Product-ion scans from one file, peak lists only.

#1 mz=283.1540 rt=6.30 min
| m/z | rel. int. |
|---|---|
| 129.066 | 18 |
| 143.059 | 34 |
| 143.085 | 34 |
| 155.084 | 11 |
| 156.092 | 12 |
| 157.074 | 21 |
| 157.100 | 21 |
| 170.109 | 10 |
| 173.060 | 21 |
| 183.116 | 15 |
| 185.131 | 60 |
| 186.134 | 11 |
| 187.076 | 34 |
| 201.123 | 8 |
| 211.111 | 13 |
| 217.122 | 10 |
| 229.123 | 66 |
| 230.127 | 12 |
| 247.133 | 100 |
| 248.138 | 18 |
| 265.144 | 27 |
| 283.157 | 8 |
